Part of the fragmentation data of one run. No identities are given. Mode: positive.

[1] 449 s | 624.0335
622.029 999
540.005 124
477.988 48
558.016 47
475.992 36
413.977 28
393.971 27
624.033 25
455.988 23

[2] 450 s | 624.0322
622.028 999
540.005 143
558.015 53
477.988 52
393.970 42
455.986 32
624.033 30
475.994 28
415.971 25
413.976 25

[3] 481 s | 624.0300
622.028 999
540.005 143
477.988 47
558.015 40
393.969 35
455.986 32
475.992 30
413.976 20

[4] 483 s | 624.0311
622.029 999
540.005 134
477.988 51
558.014 47
475.992 32
393.969 30
455.986 26
624.033 23
415.970 21
331.954 21

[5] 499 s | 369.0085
355.950 999
247.927 775
227.924 692
120.978 668
307.996 668
161.132 633
303.183 597
125.986 585
298.981 561
124.975 491

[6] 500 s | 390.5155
297.988 999
247.931 796
311.947 666
288.984 647
373.965 586
120.834 512
182.885 493
294.168 475
313.087 469
149.949 444

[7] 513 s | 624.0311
622.028 999
540.004 112
477.987 51
558.014 40
475.992 27
455.986 26
393.969 25
413.975 24
624.032 21

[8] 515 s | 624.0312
622.029 999
540.004 126
477.987 49
558.014 44
393.969 36
475.991 31
455.985 28
413.974 25
624.032 21

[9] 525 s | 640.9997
602.020 999
518.009 158
361.356 155
633.443 146
337.223 144
600.947 144
586.760 132
309.013 128
391.799 128
147.013 126

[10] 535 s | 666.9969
622.025 999
623.028 194
540.008 103
541.002 79
411.981 41
602.026 39
624.030 34
393.969 31
394.049 31
588.875 31

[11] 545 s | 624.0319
622.029 999
540.005 113
558.014 48
477.987 47
393.969 36
455.985 30
475.991 28
413.975 20

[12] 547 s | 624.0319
622.029 999
540.004 137
477.987 49
558.014 39
393.970 32
475.991 31
455.985 30
624.031 28
413.975 22

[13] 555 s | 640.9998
602.023 999
518.005 204
455.987 175
540.005 172
538.002 166
393.976 139
332.020 118
220.868 116
257.032 116
502.382 114

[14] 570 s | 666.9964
622.028 999
623.035 173
558.008 134
393.963 109
540.011 76
602.016 73
622.134 67
380.865 59
621.727 59
621.157 58

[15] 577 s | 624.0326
622.029 999
540.004 144
477.988 50
558.014 46
393.969 39
475.993 37
455.986 26
331.953 24
415.972 22
624.031 21

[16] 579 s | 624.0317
622.029 999
540.005 127
477.988 55
558.013 54
393.969 40
475.992 36
455.987 30
624.031 25
413.975 25
415.970 23

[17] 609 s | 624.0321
622.028 999
540.005 130
477.989 45
558.015 44
475.992 35
393.970 33
624.032 29
455.986 24
415.972 22
413.975 22

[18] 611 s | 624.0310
622.029 999
540.005 147
477.989 52
558.015 44
393.970 41
475.993 36
455.986 31
413.976 26
624.033 24

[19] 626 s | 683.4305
683.431 999
321.235 82
443.107 82
480.837 65
336.123 62
288.938 58
611.142 58
342.207 56
627.406 56
243.121 52

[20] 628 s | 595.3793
595.379 999
509.280 75
301.141 72
130.974 56
519.434 55
321.248 55
183.003 54
302.142 53
223.976 51
223.099 50

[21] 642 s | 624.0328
622.029 999
540.005 128
477.988 51
475.991 44
558.016 42
393.970 36
455.985 31
624.031 28
541.006 24
415.973 24

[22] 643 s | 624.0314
622.028 999
540.004 146
477.988 63
558.015 48
475.991 47
393.969 43
331.953 31
455.988 30
624.032 29
413.975 25

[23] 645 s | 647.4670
647.469 999
184.889 125
146.077 120
325.229 111
398.899 107
371.896 101
133.083 98
645.463 98
357.205 93
335.784 90

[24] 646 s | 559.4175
559.416 999
184.888 102
265.159 74
151.940 69
309.235 69
340.181 68
407.220 65
219.898 62
231.014 61
252.064 61

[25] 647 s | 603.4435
603.443 999
503.615 131
53.997 122
408.099 122
433.309 119
159.016 110
601.472 110
178.961 108
265.260 103
286.811 101

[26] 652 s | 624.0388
622.035 999
540.010 125
477.993 64
393.974 45
558.022 45
624.038 37
455.990 36
475.996 35
413.981 24
541.013 23

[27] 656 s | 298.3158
298.315 999
233.909 211
204.867 135
155.144 112
107.088 111
130.123 111
93.070 109
163.077 102
140.982 101
101.062 99

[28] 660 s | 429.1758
123.969 999
127.076 955
169.041 940
195.064 940
394.675 940
220.989 894
156.037 880
297.145 880
300.092 880
304.728 880

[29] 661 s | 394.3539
394.354 999
134.099 125
189.009 83
323.261 49
313.196 40
322.255 40
199.006 38
174.994 36
350.215 36
118.968 35

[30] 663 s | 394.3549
394.355 999
134.099 149
174.991 46
323.262 40
322.255 38
142.002 34
135.102 27
187.009 25
126.966 25
199.248 23

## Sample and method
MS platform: maXis
Study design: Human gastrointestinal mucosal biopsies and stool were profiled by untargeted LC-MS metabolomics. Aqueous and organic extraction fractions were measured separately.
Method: organic extract, maXis
Run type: blank
Data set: Human dataset
